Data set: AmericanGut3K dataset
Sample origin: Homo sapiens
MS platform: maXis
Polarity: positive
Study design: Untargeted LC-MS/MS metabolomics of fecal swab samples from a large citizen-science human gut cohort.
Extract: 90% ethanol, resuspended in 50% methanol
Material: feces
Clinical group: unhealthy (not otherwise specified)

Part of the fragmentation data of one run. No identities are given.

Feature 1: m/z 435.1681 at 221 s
MZ         Int.
247.051    999
249.049    179
197.059    126
248.053    123
217.021    34
295.165    34

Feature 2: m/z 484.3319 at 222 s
MZ         Int.
467.299    999
89.059     404
133.085    402
187.148    386
391.246    355
375.258    328
468.300    295
231.137    232
145.103    230
361.274    228

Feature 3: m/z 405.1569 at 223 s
MZ         Int.
217.041    999
182.072    373
219.038    269
405.158    230
181.062    165
218.042    146
403.230    92
403.172    44
161.060    43
227.045    40

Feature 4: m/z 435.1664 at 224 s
MZ         Int.
247.052    999
249.049    188
197.057    130
248.055    108
169.065    52
215.025    40
152.062    34

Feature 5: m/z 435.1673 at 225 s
MZ         Int.
247.051    999
249.048    261
248.054    160
197.060    144
187.033    52
250.050    49
169.066    45
215.029    36

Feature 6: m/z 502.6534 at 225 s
MZ         Int.
177.111    999
89.059     828
133.084    484
166.089    298
293.177    292
188.104    220
255.103    189
161.095    174
429.260    174
134.090    168

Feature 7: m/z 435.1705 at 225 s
MZ         Int.
247.051    999
249.048    251
197.057    128
248.055    98
169.063    56
215.031    46

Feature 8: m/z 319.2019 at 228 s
MZ         Int.
319.199    999
301.195    232
170.152    173
203.087    128
311.056    128
107.087    122
232.168    116
179.077    90
265.111    88
247.100    84

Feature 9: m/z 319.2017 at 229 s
MZ         Int.
319.199    999
132.045    313
203.081    279
299.143    216
260.116    192
202.076    181
253.111    166
170.153    163
272.116    139
159.061    134

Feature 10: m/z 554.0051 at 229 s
MZ         Int.
133.086    999
89.058     340
548.661    216
551.346    216
243.157    205
146.094    163
155.100    161
166.089    146
188.106    135
177.110    130

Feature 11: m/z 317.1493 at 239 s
MZ         Int.
229.134    999
257.126    679
299.136    448
289.150    434
271.147    410
258.130    205
187.122    177
230.135    177
300.140    160
202.127    151

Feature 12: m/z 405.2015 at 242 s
MZ         Int.
262.107    999
403.245    140
263.111    138
84.087     131
405.197    129
123.081    123
130.128    92
387.256    92
403.196    92
389.274    85

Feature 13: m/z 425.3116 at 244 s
MZ         Int.
117.090    999
425.310    572
175.126    528
423.285    376
373.072    348
267.194    333
279.112    326
365.669    319
100.111    297
82.948     290

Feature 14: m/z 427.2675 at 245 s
MZ         Int.
427.266    999
425.291    240
425.247    178
81.071     113
117.089    113
407.114    113
223.085    111
344.026    99
395.245    97
234.103    95

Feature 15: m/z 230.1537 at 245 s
MZ         Int.
230.151    999
172.071    172
190.081    152
195.137    102
203.104    97
156.074    86
177.123    83
128.061    80
159.068    80
204.968    80

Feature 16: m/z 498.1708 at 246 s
MZ         Int.
498.171    999
270.140    195
300.145    190
301.158    179
272.155    154
258.142    134
437.219    124
496.211    112
256.121    98
452.313    96

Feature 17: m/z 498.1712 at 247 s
MZ         Int.
498.168    999
300.154    471
258.141    258
272.156    222
305.126    181
287.120    167
270.141    123
323.104    121
291.066    117
496.288    113

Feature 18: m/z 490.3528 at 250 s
MZ         Int.
490.347    999
430.328    410
273.221    180
383.297    121
412.326    121
472.338    110
161.135    96
413.331    84
161.098    78
431.325    76

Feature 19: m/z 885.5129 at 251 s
MZ         Int.
885.508    999
635.347    570
343.167    498
883.502    432
760.428    343
761.429    219
636.344    212
510.259    179
759.425    148
846.866    130

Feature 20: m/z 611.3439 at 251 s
MZ         Int.
293.187    999
168.101    851
611.348    532
150.090    413
275.173    212
609.328    187
291.168    158
294.189    157
273.160    121
276.180    99

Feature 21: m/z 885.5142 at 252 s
MZ         Int.
885.518    999
883.490    312
635.340    266
343.164    217
760.419    166
761.427    147
636.349    79
666.206    63
642.412    60
271.139    59

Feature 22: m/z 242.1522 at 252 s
MZ         Int.
242.154    999
159.072    160
172.076    128
160.073    58
173.083    47
121.100    40
185.084    40
91.055     35
130.068    35
143.075    35

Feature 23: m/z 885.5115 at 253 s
MZ         Int.
885.518    999
343.165    333
760.423    331
635.348    310
883.489    258
636.343    167
508.243    126
761.435    103
634.336    92
510.265    85

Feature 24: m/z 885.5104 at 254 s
MZ         Int.
885.512    999
883.499    258
635.344    195
760.427    166
636.345    159
343.171    138
761.443    76
511.268    69
436.223    64
510.270    61

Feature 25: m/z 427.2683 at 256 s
MZ         Int.
427.266    999
408.283    140
197.091    100
425.229    90
425.283    79
133.096    69
237.139    64
255.109    51
383.375    51
363.302    49

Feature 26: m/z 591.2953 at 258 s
MZ         Int.
445.238    999
591.299    803
446.244    330
275.115    146
438.202    101
533.305    87
189.096    78
216.071    78
459.148    78
196.098    76

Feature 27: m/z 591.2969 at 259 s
MZ         Int.
591.295    999
445.242    810
446.244    227
255.158    200
317.113    146
447.239    146
392.008    113
399.255    108
187.149    103
253.108    103

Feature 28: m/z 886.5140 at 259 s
MZ         Int.
886.515    999
760.430    706
883.500    492
635.341    471
343.165    401
761.432    343
884.498    333
448.229    155
636.353    155
510.271    145

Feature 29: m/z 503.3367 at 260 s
MZ         Int.
503.341    999
117.090    193
185.133    190
483.351    184
201.047    164
484.351    164
187.142    161
187.979    155
485.362    155
274.192    141

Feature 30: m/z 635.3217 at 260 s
MZ         Int.
635.320    999
489.270    716
491.271    213
490.266    166
319.140    141
255.146    123
431.262    123
418.219    117
616.387    110
619.202    105

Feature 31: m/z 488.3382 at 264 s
MZ         Int.
488.341    999
428.315    372
485.174    311
410.313    263
161.130    195
271.205    193
381.271    158
382.279    115
175.110    109
177.095    102

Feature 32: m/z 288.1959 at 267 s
MZ         Int.
270.184    999
288.197    711
159.069    403
271.189    296
172.076    237
199.099    77
229.914    70
122.069    69
169.087    67
183.118    67

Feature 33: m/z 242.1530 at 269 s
MZ         Int.
242.154    999
184.076    234
185.081    119
159.067    52
172.075    45
188.073    41
190.032    21
168.080    21
160.068    17
183.064    16

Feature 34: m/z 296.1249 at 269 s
MZ         Int.
199.023    999
296.122    766
200.033    224
270.033    111
233.158    106
270.150    102
279.230    97
272.127    92
243.057    83
177.124    76

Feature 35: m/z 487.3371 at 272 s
MZ         Int.
244.169    999
245.172    142
242.153    128
428.319    69
172.078    42

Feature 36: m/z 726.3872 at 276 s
MZ         Int.
726.394    999
601.300    274
541.275    199
343.163    182
416.200    149
283.142    145
723.452    142
542.290    133
690.371    116
81.070     109

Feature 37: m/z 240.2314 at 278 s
MZ         Int.
240.232    999
184.074    189
172.077    120
185.093    117
151.077    101
110.083    87
190.034    81
135.108    78
105.073    76
81.033     71

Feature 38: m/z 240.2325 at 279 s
MZ         Int.
240.233    999
184.077    194
183.163    146
222.155    95
133.095    89
222.182    84
92.987     81
95.085     81
230.111    81
123.044    76

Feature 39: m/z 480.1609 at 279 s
MZ         Int.
480.161    999
270.140    383
295.055    295
190.032    281
314.169    274
392.140    272
237.077    167
201.083    142
270.101    139
477.290    135

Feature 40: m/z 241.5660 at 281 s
MZ         Int.
159.068    999
190.032    801
188.072    519
185.086    427
184.074    282
177.038    267
121.067    259
124.118    221
142.072    206
228.058    198

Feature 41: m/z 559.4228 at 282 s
MZ         Int.
541.391    999
233.174    892
117.091    786
175.134    626
559.422    422
542.395    369
115.077    223
157.057    223
291.220    223
556.165    218

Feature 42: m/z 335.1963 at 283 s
MZ         Int.
191.080    999
279.230    426
209.091    293
120.043    253
192.087    130
297.241    116
187.131    106
333.209    102
317.190    99
280.230    98

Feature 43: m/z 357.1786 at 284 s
MZ         Int.
357.178    999
355.247    891
355.195    81
281.131    68
193.130    60
91.059     57
96.080     56
216.086    53
185.018    50
97.104     48

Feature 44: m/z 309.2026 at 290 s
MZ         Int.
309.203    999
307.237    116
187.111    113
249.151    102
107.086    88
162.103    88
151.091    83
221.110    83
81.046     80
257.879    80

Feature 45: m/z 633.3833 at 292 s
MZ         Int.
633.386    999
277.087    203
260.158    127
541.338    103
261.166    73
355.253    62
375.209    58
432.724    58
328.201    57
355.655    50

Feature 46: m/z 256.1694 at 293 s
MZ         Int.
256.168    999
172.075    464
159.068    379
184.077    299
175.062    237
185.083    96
188.072    88
173.081    54
199.101    49
146.061    41

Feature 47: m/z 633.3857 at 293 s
MZ         Int.
633.382    999
260.162    225
147.103    119
262.168    101
309.204    91
323.171    90
469.184    88
277.093    80
243.117    79
415.788    73

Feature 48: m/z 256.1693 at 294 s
MZ         Int.
256.169    999
159.068    240
172.075    229
185.082    213
184.075    197
175.062    81
173.080    59
168.082    48
198.088    40
146.061    33

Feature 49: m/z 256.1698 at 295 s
MZ         Int.
256.169    999
184.076    249
159.066    155
172.077    138
185.084    90
175.064    58
186.090    37
198.090    31
173.082    23
176.070    22

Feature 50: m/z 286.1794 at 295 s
MZ         Int.
286.182    999
175.063    135
158.061    125
162.054    99
198.093    83
159.064    82
172.076    62
201.053    51
174.056    48
184.073    47

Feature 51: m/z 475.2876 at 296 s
MZ         Int.
475.286    999
85.066     174
173.098    171
230.124    162
276.169    157
442.325    151
473.144    142
473.344    140
383.263    125
464.730    125

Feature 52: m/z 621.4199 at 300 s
MZ         Int.
621.418    999
540.004    466
245.936    241
393.973    174
558.016    172
475.992    165
477.990    162
289.945    161
267.940    146
287.948    140

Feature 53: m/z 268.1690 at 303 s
MZ         Int.
268.169    999
159.068    114
210.090    112
172.074    103
211.100    85
196.077    57
183.067    56
184.074    37
197.081    37
173.080    34

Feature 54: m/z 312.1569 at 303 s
MZ         Int.
312.154    999
133.052    95
267.200    83
132.091    81
160.000    79
258.156    77
277.205    77
194.150    74
163.073    72
175.057    70

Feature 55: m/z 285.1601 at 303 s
MZ         Int.
285.160    999
200.058    215
159.066    130
268.168    109
172.078    94
160.070    64
146.057    62
186.090    61
175.058    58
183.064    57

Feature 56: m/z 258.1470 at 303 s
MZ         Int.
175.062    999
258.148    515
188.071    328
186.055    128
147.066    106
146.058    89
176.066    61
172.076    36
202.089    34
189.079    31

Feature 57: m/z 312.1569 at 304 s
MZ         Int.
312.158    999
295.222    147
277.208    103
254.254    101
293.206    97
200.033    90
310.144    77
172.059    72
272.149    66
132.075    64

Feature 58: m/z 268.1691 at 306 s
MZ         Int.
268.169    999
210.092    199
211.098    71
159.068    66
183.068    64
184.075    62
196.076    49
197.081    23
172.074    21
198.090    21

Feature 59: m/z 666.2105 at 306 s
MZ         Int.
666.210    999
648.194    575
650.203    298
649.203    236
651.212    142
575.167    106
456.112    92
577.168    90
652.212    85
453.114    81

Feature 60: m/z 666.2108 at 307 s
MZ         Int.
666.212    999
648.201    412
650.198    154
649.206    90
651.199    80
513.131    60
560.148    57
454.118    51
577.172    33
529.169    33

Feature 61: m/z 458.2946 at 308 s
MZ         Int.
196.063    999
458.296    840
350.268    697
179.036    657
391.148    401
120.011    395
382.243    308
409.165    284
414.160    246
178.050    228

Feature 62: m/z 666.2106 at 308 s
MZ         Int.
666.211    999
648.202    467
650.198    252
649.205    134
575.169    96
577.170    67
513.133    65
619.158    55
651.201    54
515.126    39

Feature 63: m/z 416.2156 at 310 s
MZ         Int.
119.086    999
135.080    122
120.091    104
414.340    83
107.085    45

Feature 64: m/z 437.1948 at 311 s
MZ         Int.
437.197    999
391.142    131
76.040     103
409.151    99
414.166    99
176.158    97
411.149    97
435.266    95
424.176    91
430.131    77

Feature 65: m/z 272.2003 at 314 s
MZ         Int.
272.201    999
270.185    418
184.075    256
159.067    164
172.075    103
185.081    98
186.087    86
160.073    33
169.085    22
175.063    22

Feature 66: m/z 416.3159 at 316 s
MZ         Int.
416.318    999
414.304    183
119.083    171
81.070     155
323.265    155
341.288    145
177.126    135
213.157    120
342.289    119
175.148    105

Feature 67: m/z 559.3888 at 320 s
MZ         Int.
272.201    999
288.196    634
273.202    213
270.186    102
289.196    92
172.074    52
271.184    45
556.254    40
186.095    33
557.367    33

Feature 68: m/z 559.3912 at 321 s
MZ         Int.
272.201    999
288.195    719
273.202    179
270.184    176
289.200    131
159.068    63
271.190    49
172.078    42
272.159    37
133.089    32

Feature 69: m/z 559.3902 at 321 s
MZ         Int.
272.201    999
288.195    672
289.201    195
273.203    172
270.188    129
271.190    50
290.197    40
523.374    37
159.067    34
147.120    33

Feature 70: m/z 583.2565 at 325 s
MZ         Int.
583.256    999
581.290    166
523.258    134
317.250    117
580.282    115
283.082    104
109.071    102
460.245    102
565.241    99
297.163    89

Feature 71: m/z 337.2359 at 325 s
MZ         Int.
337.234    999
335.223    156
307.132    72
260.172    65
257.161    58
196.049    51
125.966    48
195.129    48
215.084    48
257.118    48

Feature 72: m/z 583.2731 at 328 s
MZ         Int.
583.268    999
581.297    579
479.250    234
463.225    183
341.203    177
229.166    171
201.163    164
521.276    164
581.243    164
287.149    149

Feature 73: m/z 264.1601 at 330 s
MZ         Int.
120.043    999
138.054    283
127.111    101
121.048    71
246.156    35
177.080    34
114.101    33
139.055    32
150.947    30

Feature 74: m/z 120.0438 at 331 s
MZ         Int.
120.044    999
92.051     227
118.086    76

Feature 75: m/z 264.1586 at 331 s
MZ         Int.
120.043    999
138.056    205
127.112    150
121.048    100
262.164    71
92.050     61
259.122    57
149.098    54
111.078    47
127.150    44

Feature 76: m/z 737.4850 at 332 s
MZ         Int.
369.242    999
370.245    262
147.082    213
437.201    93
133.096    82
121.067    71
735.497    53
173.094    48
187.110    46
734.915    43

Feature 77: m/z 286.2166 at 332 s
MZ         Int.
286.216    999
159.068    119
172.076    111
284.199    92
184.072    44
173.078    32
185.081    27
160.073    25
162.054    15
186.088    15

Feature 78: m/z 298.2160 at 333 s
MZ         Int.
298.216    999
296.199    451
185.083    297
159.067    234
184.075    223
172.075    205
186.092    37
296.261    33
183.069    30
167.075    26

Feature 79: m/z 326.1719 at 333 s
MZ         Int.
326.169    999
185.030    56
81.070     50
87.026     43
91.056     42
298.987    41
165.103    40
199.025    40
93.071     39
207.210    39

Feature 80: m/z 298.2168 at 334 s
MZ         Int.
298.216    999
296.200    238
184.076    175
185.082    168
172.077    145
159.068    110
186.088    65
168.081    38
183.065    35
166.066    25

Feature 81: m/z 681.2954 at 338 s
MZ         Int.
679.419    999
314.213    940
621.294    852
121.064    724
622.296    558
396.274    470
312.197    460
679.364    460
147.080    450
600.468    421

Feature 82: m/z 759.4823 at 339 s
MZ         Int.
393.241    999
411.252    426
394.240    125
389.261    82
390.269    76
199.167    63
412.254    61
371.259    59
121.064    48
371.167    47

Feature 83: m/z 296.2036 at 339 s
MZ         Int.
296.199    999
172.075    307
159.067    278
184.076    225
210.091    129
185.083    101
186.090    80
158.059    50
149.133    49
196.076    48

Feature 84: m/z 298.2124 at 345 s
MZ         Int.
298.216    999
172.076    272
159.068    125
296.200    88
276.144    50
173.084    38
184.076    34
198.089    30
211.103    28
185.083    23

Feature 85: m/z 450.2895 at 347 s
MZ         Int.
326.266    999
239.235    474
88.041     230
327.268    154
280.259    122
163.113    119
278.013    113
432.334    98
419.130    87
149.097    85

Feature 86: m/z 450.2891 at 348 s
MZ         Int.
326.267    999
88.039     235
239.235    222
450.283    215
327.275    117
372.264    115
280.264    109
149.094    99
371.261    97
419.179    90

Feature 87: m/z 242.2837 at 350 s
MZ         Int.
242.286    999
97.017     101
172.072    101
182.114    84

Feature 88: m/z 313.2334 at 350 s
MZ         Int.
313.236    999
252.267    66
184.077    60
185.081    56
266.282    54
198.093    53
183.064    43
159.068    43
213.069    42
298.270    38

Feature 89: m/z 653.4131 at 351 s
MZ         Int.
635.408    999
328.188    631
329.192    326
300.201    324
286.181    278
636.402    272
310.182    247
299.188    222
342.169    219
356.180    203

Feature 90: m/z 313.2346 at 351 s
MZ         Int.
313.233    999
184.073    88
162.059    51
95.087     43
198.091    43
151.146    40
270.279    40
172.073    34
83.086     33
160.076    32

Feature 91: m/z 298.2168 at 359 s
MZ         Int.
298.216    999
184.076    242
185.082    162
172.076    81
159.066    70
186.091    55
173.084    21
168.082    20
183.065    16
198.090    13

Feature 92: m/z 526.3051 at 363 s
MZ         Int.
526.307    999
379.246    658
329.156    352
203.179    331
183.099    318
465.247    318
405.227    184
147.115    152
211.128    133
357.191    130

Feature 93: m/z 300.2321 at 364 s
MZ         Int.
300.231    999
298.217    158
159.067    124
172.076    93
184.075    79
185.083    43
282.280    26
186.090    13
199.095    12
168.081    9

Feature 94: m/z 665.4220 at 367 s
MZ         Int.
133.086    999
89.059     685
665.421    592
247.204    384
87.045     277
221.137    265
291.233    255
121.066    248
177.110    247
663.769    244

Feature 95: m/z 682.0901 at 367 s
MZ         Int.
133.085    999
680.098    930
89.060     862
680.432    789
682.086    704
177.114    531
291.230    390
674.759    375
407.207    331
247.204    314

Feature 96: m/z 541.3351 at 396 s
MZ         Int.
541.334    999
395.279    155
357.189    60
538.249    59
211.127    54
396.277    50
242.284    46
225.149    40
187.063    27
166.088    27

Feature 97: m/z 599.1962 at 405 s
MZ         Int.
599.197    999
242.284    610
571.202    383
597.190    323
573.209    314
469.128    248
569.188    230
470.138    187
570.162    183
471.128    178

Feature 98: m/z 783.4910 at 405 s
MZ         Int.
425.216    999
426.221    291
381.261    165
365.201    162
781.393    87
667.345    74
781.474    71
186.142    66
369.154    64
424.483    64

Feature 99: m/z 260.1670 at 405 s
MZ         Int.
260.164    999
175.062    182
188.071    52
147.070    20
174.054    14
176.071    13
146.058    9
189.078    9
258.154    8
174.999    7

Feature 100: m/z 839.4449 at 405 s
MZ         Int.
839.445    999
837.465    323
479.332    192
659.375    96
133.085    95
779.408    87
477.330    84
780.427    83
599.366    80
777.446    73

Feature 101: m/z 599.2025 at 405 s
MZ         Int.
599.196    999
571.203    713
597.179    532
469.139    452
242.282    339
573.194    317
497.162    315
570.157    300
471.130    264
483.148    232

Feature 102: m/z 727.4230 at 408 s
MZ         Int.
727.422    999
725.399    179
435.307    153
315.105    124
724.398    46
161.130    44
133.094    43
581.368    43
381.260    41
531.277    41

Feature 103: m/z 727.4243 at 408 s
MZ         Int.
727.423    999
725.386    161
315.105    115
435.305    86
665.352    64
531.281    42
581.370    37
147.067    35
436.315    34
532.284    29

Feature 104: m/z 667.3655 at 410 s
MZ         Int.
667.368    999
607.347    319
547.325    200
665.387    190
487.310    148
485.318    104
548.327    85
605.368    76
608.347    68
367.256    62

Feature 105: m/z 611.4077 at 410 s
MZ         Int.
611.408    999
328.189    642
300.194    510
286.182    395
356.184    369
609.359    273
342.169    257
357.190    181
583.404    161
310.175    138

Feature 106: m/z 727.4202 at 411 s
MZ         Int.
725.371    999
435.306    390
283.240    174
665.358    163
531.266    149
545.349    148
581.369    143
605.330    124
315.104    116
605.379    113

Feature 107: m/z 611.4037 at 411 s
MZ         Int.
611.406    999
328.193    329
300.195    207
356.187    135
286.179    135
609.366    123
228.103    88
299.189    85
329.196    82
173.087    80

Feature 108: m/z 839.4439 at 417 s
MZ         Int.
839.442    999
837.467    333
779.428    189
539.336    170
599.369    105
780.426    88
836.501    84
659.380    78
719.393    71
479.308    64

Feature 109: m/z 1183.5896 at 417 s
MZ         Int.
1183.584   999
1181.618   410
1123.581   166
1179.639   143
943.528    142
1063.534   106
341.275    105
1180.602   101
175.112    94
650.438    88

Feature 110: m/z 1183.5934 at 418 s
MZ         Int.
1183.588   999
1181.614   753
1123.557   426
1064.553   268
883.467    169
1063.561   166
823.466    158
1003.529   144
1124.580   141
1004.529   132

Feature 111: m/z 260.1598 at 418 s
MZ         Int.
175.062    999
188.071    285
176.066    247
146.062    109
258.146    78
158.060    62
187.061    58
147.065    57
189.080    42
159.066    34

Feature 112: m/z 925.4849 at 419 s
MZ         Int.
925.482    999
923.498    430
922.005    410
865.454    221
555.345    204
921.526    134
685.394    110
866.464    103
565.341    98
863.472    83

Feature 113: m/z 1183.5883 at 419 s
MZ         Int.
1183.592   999
1181.611   609
1123.566   288
1179.590   203
1003.519   168
944.522    166
1063.549   131
1004.535   125
1062.564   120
1061.572   107

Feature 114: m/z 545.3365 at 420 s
MZ         Int.
545.337    999
509.314    789
527.329    721
300.087    392
313.096    319
528.331    295
301.097    275
355.142    234
117.093    228
411.205    217

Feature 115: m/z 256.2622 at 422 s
MZ         Int.
256.265    999
88.075     55
186.052    34
102.092    20
175.059    17
186.096    17
214.254    15
177.164    14
254.250    14
219.209    14

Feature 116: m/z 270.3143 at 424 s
MZ         Int.
270.315    999
85.101     160
184.077    112
240.125    92
168.092    86
233.181    63
172.067    52

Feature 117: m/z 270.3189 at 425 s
MZ         Int.
270.315    999
151.116    88
172.078    74
184.069    71
137.035    68
97.097     66
96.086     52

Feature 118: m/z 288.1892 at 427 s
MZ         Int.
175.062    999
188.069    519
146.062    375
286.178    375
230.118    246
147.068    197
177.064    174
286.310    170
186.055    163
176.059    148
